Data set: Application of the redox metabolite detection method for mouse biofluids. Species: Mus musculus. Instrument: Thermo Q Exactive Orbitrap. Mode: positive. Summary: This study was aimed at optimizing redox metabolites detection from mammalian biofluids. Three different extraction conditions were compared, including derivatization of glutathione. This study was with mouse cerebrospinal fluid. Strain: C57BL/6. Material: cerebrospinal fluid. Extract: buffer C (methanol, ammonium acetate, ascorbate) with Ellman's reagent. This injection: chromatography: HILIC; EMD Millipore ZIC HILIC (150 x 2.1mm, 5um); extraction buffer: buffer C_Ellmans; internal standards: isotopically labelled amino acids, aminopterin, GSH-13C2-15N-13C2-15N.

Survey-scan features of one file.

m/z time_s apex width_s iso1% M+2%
354.123 148 3.4e4 48 - -
143.106 148 3.2e4 13 - -
529.001 150 4.5e4 15 - -
449.293 150 3.5e4 55 - -
130.050 150 3.1e4 7 - -
431.036 151 6.3e4 27 - -
224.055 151 5.1e4 18 - -
577.413 151 4.6e4 69 - -
226.098 151 4.4e4 28 - -
143.039 151 3.7e4 6 - -
118.086 151 3.0e4 9 - -
219.095 151 2.5e4 9 - -
207.038 153 9.3e4 15 - -
138.994 153 5.8e4 21 - -
456.052 153 4.9e4 6 - -
446.992 153 4.6e4 16 - -
209.073 153 4.1e4 19 - -
306.300 153 3.2e4 30 - -
172.181 153 3.1e4 30 - -
135.080 153 2.9e4 12 - -
140.126 153 2.8e4 10 - -
358.979 153 2.2e4 10 - -
212.149 154 1.0e5 12 - -
240.065 154 1.0e5 16 - -
295.237 154 6.1e4 13 - -
221.121 154 5.1e4 13 - -
687.998 154 4.8e4 12 - -
173.119 154 4.4e4 51 - -
159.157 154 3.9e4 66 - -
222.109 156 6.6e4 15 - -
241.076 156 5.5e4 10 - -
203.183 156 4.4e4 36 - -
74.080 156 4.2e4 15 - -
142.078 156 3.9e4 15 - -
158.117 156 3.8e4 64 - -
126.091 156 3.0e4 10 - -
177.112 157 6.4e4 25 - -
345.129 157 4.3e4 6 - -
929.834 157 4.0e4 40 - -
139.018 157 3.4e4 9 - -
673.929 159 6.4e4 15 - -
139.086 159 5.9e4 15 - -
810.945 159 5.0e4 7 - -
198.052 159 4.3e4 10 - -
241.183 159 3.9e4 13 - -
432.237 159 3.4e4 84 - -
384.252 159 2.9e4 15 - -
149.013 159 2.7e4 9 - -
91.054 159 2.5e4 18 - -
254.114 160 7.9e4 10 - -
168.085 160 7.6e4 15 - -
443.932 160 4.1e4 13 - -
357.281 160 4.0e4 16 - -
370.431 160 3.5e4 54 - -
124.076 160 3.1e4 13 - -
227.175 160 3.1e4 18 - -
388.254 160 2.3e4 7 - -
172.097 162 4.6e4 57 - -
237.169 162 3.8e4 40 - -
127.087 162 3.5e4 31 - -
225.196 162 3.2e4 51 - -
170.117 162 2.7e4 9 - -
821.739 163 3.0e4 28 - -
797.739 163 2.9e4 34 - -
907.847 165 3.1e4 40 - -
510.311 165 2.9e4 34 - -
892.828 165 2.7e4 16 - -
281.222 166 1.2e5 19 - -
768.704 166 4.1e4 43 - -
837.771 166 4.0e4 51 - -
752.513 166 3.4e4 21 - -
140.034 166 3.3e4 12 - -
654.565 166 3.2e4 9 - -
197.092 166 3.0e4 24 - -
212.012 166 2.9e4 7 - -
846.751 166 2.7e4 31 - -
685.615 166 2.6e4 10 - -
370.045 166 2.3e4 9 - -
928.831 168 5.6e4 49 - -
138.091 168 5.3e4 46 - -
823.755 168 4.4e4 71 - -
344.996 168 3.9e4 40 - -
308.279 168 3.5e4 42 - -
809.739 168 3.3e4 21 - -
118.068 168 3.1e4 25 - -
223.063 168 2.6e4 9 - -
284.934 169 1.0e5 31 - -
366.075 169 7.1e4 19 - -
309.217 169 6.7e4 13 - -
258.070 169 5.0e4 22 - -
241.154 169 4.6e4 83 - -
530.905 169 4.2e4 24 - -
834.752 169 3.8e4 55 - -
629.553 169 3.1e4 9 - -
143.040 169 3.0e4 33 - -
185.201 169 3.0e4 19 - -
154.086 169 3.0e4 12 - -
305.171 169 2.9e4 12 - -
217.107 169 2.9e4 22 - -
296.242 169 2.8e4 19 - -
196.154 171 9.9e4 13 - -
408.272 171 7.7e4 87 - -
165.048 171 6.0e4 12 - -
760.901 171 5.9e4 19 - -
355.981 171 4.0e4 21 - -
242.284 171 3.8e4 37 - -
133.086 171 3.7e4 34 - -
356.221 171 3.4e4 12 - -
268.175 171 3.3e4 13 - -
795.724 171 3.1e4 30 - -
206.139 171 3.1e4 19 - -
461.272 171 3.1e4 7 - -
127.050 171 3.0e4 7 - -
110.024 171 2.7e4 7 - -
116.016 172 5.3e4 15 - -
862.782 172 4.2e4 54 59 -
825.771 172 4.1e4 51 - -
156.102 172 2.6e4 9 - -
190.144 174 4.4e4 15 - -
198.112 174 2.7e4 16 - -
181.072 175 5.1e4 9 - -
838.782 175 4.7e4 37 - -
177.054 175 3.5e4 163 - -
890.813 175 3.0e4 30 - -
853.801 175 2.9e4 16 - -
308.952 175 2.9e4 22 - -
333.299 175 2.6e4 9 - -
319.284 175 2.3e4 12 - -
267.206 177 8.8e4 21 - -
257.076 177 8.6e4 18 - -
227.066 177 3.9e4 12 - -
362.210 177 2.7e4 16 - -
124.063 178 4.6e4 15 - -
291.252 178 3.5e4 93 - -
766.689 178 3.4e4 45 - -
933.863 178 3.3e4 37 - -
101.060 178 3.1e4 42 - -
287.151 178 2.7e4 13 - -
143.107 178 2.5e4 31 - -
444.404 178 2.5e4 7 - -
360.977 180 5.0e4 28 - -
384.253 180 3.5e4 24 - -
740.675 180 3.4e4 9 - -
682.596 180 3.1e4 31 - -
213.087 180 3.0e4 24 - -
880.825 180 2.7e4 25 - -
206.066 181 9.1e4 16 - -
149.013 181 9.1e4 16 - -
471.105 181 6.5e4 28 - -
230.140 181 4.5e4 60 - -
111.055 181 4.4e4 31 - -
151.012 181 4.3e4 13 - -
186.185 181 3.1e4 54 - -
299.087 181 3.0e4 9 - -
358.979 183 9.0e4 19 - -
233.914 183 8.4e4 10 - -
235.913 183 6.3e4 10 - -
103.955 183 5.9e4 18 - -
121.966 183 3.5e4 16 - -
118.086 183 3.4e4 89 - -
341.043 183 3.3e4 15 - -
152.071 183 2.8e4 6 - -
105.954 183 2.7e4 13 - -
137.071 184 1.1e5 19 - -
343.113 184 8.3e4 21 - -
685.615 184 3.7e4 19 - -
190.097 184 3.7e4 7 - -
782.721 184 3.2e4 12 - -
357.282 184 3.2e4 13 - -
278.269 184 2.9e4 15 - -
863.786 184 2.9e4 18 - -
251.070 184 2.7e4 10 - -
317.149 184 2.7e4 18 - -
178.131 184 2.4e4 19 - -
504.887 186 1.2e5 18 18 -
208.154 186 9.8e4 16 - -
332.005 186 3.2e4 19 - -
74.060 186 3.1e4 36 - -
109.101 186 2.7e4 19 - -
792.704 186 2.1e4 12 - -
256.092 187 9.1e4 15 - -
410.186 187 2.8e4 19 - -
473.102 187 2.8e4 19 - -
252.159 187 2.6e4 22 - -
480.234 187 2.4e4 12 - -
214.155 189 5.6e4 13 - -
411.953 189 4.1e4 13 - -
233.174 189 3.5e4 51 - -
654.565 189 3.2e4 24 - -
154.123 189 2.7e4 16 - -
115.112 189 2.7e4 10 - -
459.415 189 2.6e4 18 - -
79.021 189 2.6e4 21 - -
127.050 189 2.6e4 10 - -
235.119 190 1.3e5 15 - -
251.175 190 4.4e4 21 - -
346.310 190 3.6e4 16 - -
364.136 190 3.5e4 69 - -
312.228 190 3.5e4 28 - -
131.118 190 3.3e4 34 - -
574.494 190 2.8e4 30 - -
170.117 192 6.9e4 25 - -
200.055 192 6.0e4 16 - -
500.876 192 4.4e4 16 - -
271.092 192 4.3e4 12 - -
186.149 192 3.8e4 90 - -
759.220 192 3.0e4 37 - -
483.907 193 8.2e4 31 - -
455.178 193 7.3e4 27 - -
752.513 193 2.7e4 12 - -
461.272 193 2.7e4 13 - -
306.300 195 3.0e4 19 - -
136.039 196 6.9e4 13 - -
932.825 196 5.1e4 9 - -
214.253 196 4.0e4 102 - -
128.071 196 3.8e4 21 - -
265.191 196 3.6e4 18 - -
233.186 196 2.9e4 10 - -
444.404 196 2.6e4 13 - -
156.065 198 1.3e5 43 - -
912.846 198 9.4e4 15 - -
484.900 198 7.2e4 21 - -
268.175 198 6.2e4 13 - -
337.143 198 4.7e4 13 - -
616.477 198 4.3e4 52 - -
177.066 198 4.1e4 15 - -
124.039 198 2.9e4 43 - -
173.119 198 2.8e4 21 - -
436.304 198 2.4e4 24 - -
203.183 199 3.9e4 57 - -
141.066 201 7.8e4 16 - -
325.102 201 5.4e4 28 - -
313.102 201 4.3e4 12 - -
226.159 201 4.0e4 138 - -
422.336 201 3.9e4 79 - -
188.129 201 3.9e4 59 - -
135.080 201 3.5e4 19 - -
740.674 201 3.5e4 21 - -
662.020 201 3.5e4 13 - -
665.465 201 3.4e4 27 - -
289.273 201 3.0e4 51 - -
185.117 201 2.7e4 18 - -
911.850 202 6.9e4 15 - -
528.910 202 5.2e4 18 - -
281.185 202 4.0e4 45 - -
481.941 202 3.8e4 31 - -
905.891 202 3.7e4 19 - -
205.137 202 3.1e4 45 - -
478.000 204 6.7e4 21 - -
894.848 204 5.8e4 19 47 -
916.831 204 4.9e4 13 - -
551.986 204 4.5e4 16 - -
273.184 204 4.3e4 13 - -
199.108 204 4.2e4 19 - -
534.011 204 3.9e4 15 - -
308.279 204 3.7e4 38 - -
97.653 204 3.7e4 13 - -
99.055 204 3.4e4 19 - -
97.076 204 3.2e4 9 - -
139.075 204 3.1e4 13 - -
97.651 204 2.9e4 13 - -
614.482 205 4.4e4 220 - -
461.024 205 4.4e4 21 - -
115.123 205 3.3e4 71 - -
685.201 205 3.2e4 25 - -
252.122 205 3.2e4 104 - -
491.947 205 3.0e4 6 - -
507.924 205 3.0e4 9 - -
118.068 205 3.0e4 22 - -
504.036 205 2.8e4 13 - -
236.059 205 2.4e4 13 - -
91.054 205 2.3e4 13 - -
334.337 207 3.7e4 65 - -
142.086 207 2.6e4 37 - -
523.955 208 1.2e5 21 - -
868.884 208 9.3e4 9 - -
164.067 208 4.8e4 60 - -
116.070 210 6.1e4 22 - -
503.042 210 5.1e4 21 - -
183.101 210 3.7e4 28 - -
540.446 210 3.4e4 21 - -
172.141 210 3.3e4 25 - -
122.096 210 3.2e4 52 - -
242.284 210 2.8e4 16 - -
333.299 210 2.3e4 16 - -
139.086 210 2.3e4 15 - -
171.185 211 4.8e4 47 - -
354.123 211 3.8e4 45 - -
752.513 211 3.6e4 13 - -
288.118 211 2.6e4 15 - -
273.253 211 2.0e4 10 - -
445.729 212 7.7e4 29 - -
122.043 212 6.6e4 22 - -
270.060 212 6.0e4 26 - -
400.254 212 5.2e4 34 - -
425.287 212 4.7e4 22 - -
510.310 212 4.0e4 59 - -
836.912 212 3.9e4 15 - -
766.690 212 3.4e4 16 - -
416.110 212 3.3e4 31 - -
111.493 214 7.5e4 32 - -
415.967 214 5.6e4 24 - -
422.976 214 4.6e4 32 - -
405.299 214 4.0e4 66 - -
178.130 214 3.2e4 15 - -
429.953 214 3.0e4 18 - -
226.097 214 2.9e4 35 - -
229.199 214 2.5e4 7 - -
446.233 215 8.4e4 22 - -
162.076 215 4.5e4 55 - -
454.924 215 3.7e4 19 - -
240.086 215 2.8e4 29 - -
527.434 215 2.7e4 12 - -
444.309 215 2.6e4 12 - -
181.122 215 2.3e4 12 - -
496.420 217 3.9e4 55 - -
535.264 217 3.9e4 54 - -
109.101 217 2.9e4 13 - -
169.060 217 2.1e4 12 - -
355.284 218 4.2e4 80 - -
226.074 218 4.1e4 25 - -
430.948 218 3.8e4 28 - -
809.739 218 2.9e4 10 - -
100.039 220 4.7e4 18 - -
473.047 220 3.5e4 22 - -
200.164 220 3.1e4 47 - -
125.107 220 3.1e4 12 - -
154.061 221 1.2e5 15 - -
445.723 221 6.7e4 15 - -
373.015 221 4.7e4 34 - -
186.089 221 4.6e4 19 - -
685.202 221 3.6e4 29 - -
362.211 221 3.1e4 62 - -
314.146 221 3.0e4 56 - -
140.107 221 2.2e4 7 - -
286.102 223 7.2e4 16 - -
492.985 223 4.2e4 61 - -
109.076 223 4.1e4 19 - -
284.330 223 3.5e4 35 - -
370.431 223 3.4e4 50 - -
253.179 223 3.3e4 22 - -
452.395 223 2.9e4 41 - -
302.050 224 5.2e4 19 - -
473.319 224 5.1e4 29 - -
126.055 224 4.5e4 44 - -
101.060 224 3.7e4 25 - -
197.128 224 3.6e4 7 - -
211.169 224 3.3e4 19 - -
195.076 224 3.0e4 48 - -
410.187 224 2.8e4 10 - -
482.272 224 2.8e4 38 - -
160.181 224 2.7e4 34 - -
186.185 224 2.1e4 9 - -
366.321 226 2.8e4 18 - -
230.139 227 3.2e4 28 - -
237.169 227 3.2e4 50 - -
74.060 227 3.0e4 13 - -
425.363 227 2.7e4 10 - -
193.122 227 2.6e4 25 - -
483.409 227 2.4e4 18 - -
95.060 229 3.9e4 18 - -
235.007 229 3.5e4 7 - -
752.513 229 3.4e4 26 - -
337.142 229 2.9e4 22 - -
490.400 229 2.8e4 23 - -
304.204 229 2.7e4 15 - -
71.086 229 1.9e4 12 - -
841.947 230 9.8e4 28 39 -
359.108 230 3.5e4 18 - -
168.065 230 3.1e4 16 - -
665.464 230 3.1e4 26 - -
332.005 230 2.8e4 26 - -
600.467 230 2.5e4 45 - -
213.087 231 6.2e4 47 - -
869.941 231 4.6e4 66 - -
236.059 231 3.4e4 22 - -
275.163 231 2.6e4 38 - -
171.076 233 7.3e4 26 - -
131.034 233 4.6e4 16 - -
400.304 233 3.1e4 23 - -
125.107 233 2.8e4 13 - -
168.138 233 2.6e4 10 - -
760.218 233 2.1e4 16 - -
414.227 234 7.7e4 10 - -
357.282 234 4.8e4 48 - -
361.221 234 3.0e4 37 - -
125.096 234 2.9e4 75 - -
140.118 234 2.2e4 13 - -
571.460 234 2.2e4 12 - -
151.086 234 2.0e4 10 - -
450.972 234 1.9e4 7 - -
173.118 236 3.2e4 37 - -
185.117 236 2.7e4 31 - -
232.154 236 2.5e4 18 - -
182.165 236 2.3e4 15 - -
127.112 236 2.1e4 16 - -
930.845 236 2.1e4 19 - -
143.081 237 6.1e4 15 - -
493.979 237 3.1e4 18 - -
242.222 237 3.0e4 22 - -
